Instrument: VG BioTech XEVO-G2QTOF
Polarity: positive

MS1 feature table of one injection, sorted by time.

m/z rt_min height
140.996 9.69 3.6e2
186.981 9.69 3.5e2
101.071 9.69 1.2e2
131.533 9.70 2.1e2
148.061 9.70 1.3e2
142.123 9.70 3.5e2
187.982 9.70 1.3e2
223.991 9.70 1.2e2
186.984 9.71 2.7e2
279.229 9.71 1.9e2
94.044 9.71 1.3e2
223.985 9.71 2.0e2
102.033 9.71 1.2e2
128.106 9.72 2.0e2
148.064 9.73 1.5e2
101.069 9.73 1.2e2
91.501 9.74 2.3e2
195.994 9.74 1.4e2
113.017 9.75 3.5e2
163.039 9.75 2.7e2
279.236 9.75 2.1e2
99.512 9.75 1.3e2
147.935 9.76 1.3e2
156.990 9.76 2.3e2
284.910 9.77 2.0e2
281.247 9.77 1.8e2
283.267 9.77 1.3e2
160.983 9.77 1.3e2
142.991 9.77 1.1e2
279.241 9.77 1.4e2
151.033 9.77 1.2e2
188.956 9.78 1.9e2
91.502 9.80 3.0e2
110.020 9.80 2.1e2
149.933 9.80 2.0e2
94.046 9.80 1.9e2
160.095 9.80 1.6e2
140.997 9.80 1.5e2
101.073 9.80 1.3e2
109.521 9.80 1.2e2
224.166 9.81 3.4e2
163.035 9.81 1.9e2
141.980 9.81 1.4e2
454.299 9.81 1.3e2
203.106 9.81 1.2e2
355.107 9.81 1.2e2
195.990 9.81 1.2e2
131.535 9.82 2.6e2
91.498 9.82 1.3e2
335.192 9.82 1.2e2
147.929 9.82 1.2e2
153.126 9.82 1.1e2
223.990 9.83 2.5e2
149.927 9.83 1.6e2
128.109 9.83 1.7e2
113.101 9.83 1.4e2
115.963 9.83 1.2e2
104.106 9.83 1.2e2
195.996 9.84 1.8e2
113.018 9.84 3.0e2
91.505 9.84 2.1e2
225.192 9.85 1.2e2
163.040 9.85 2.1e2
142.122 9.85 3.2e2
156.991 9.85 2.5e2
281.248 9.85 1.8e2
171.148 9.86 1.8e2
279.232 9.86 2.1e2
190.959 9.86 1.7e2
381.082 9.86 1.7e2
142.988 9.86 1.3e2
283.261 9.87 1.8e2
141.982 9.87 2.0e2
224.165 9.87 3.0e2
522.362 9.88 1.3e2
113.015 9.88 2.5e2
255.230 9.89 3.0e2
335.198 9.89 1.7e2
148.061 9.89 1.6e2
279.229 9.89 2.9e2
160.095 9.89 2.1e2
223.985 9.89 1.8e2
158.958 9.89 1.4e2
149.929 9.89 1.4e2
143.958 9.89 1.3e2
284.909 9.90 1.5e2
101.069 9.90 1.4e2
147.929 9.91 1.5e2
128.107 9.91 1.7e2
102.033 9.92 1.2e2
171.148 9.92 1.6e2
158.965 9.92 1.4e2
335.191 9.92 1.2e2
141.984 9.93 3.0e2
223.991 9.93 1.9e2
182.964 9.93 1.5e2
224.166 9.93 2.8e2
140.996 9.93 2.1e2
281.248 9.93 2.0e2
94.046 9.93 1.5e2
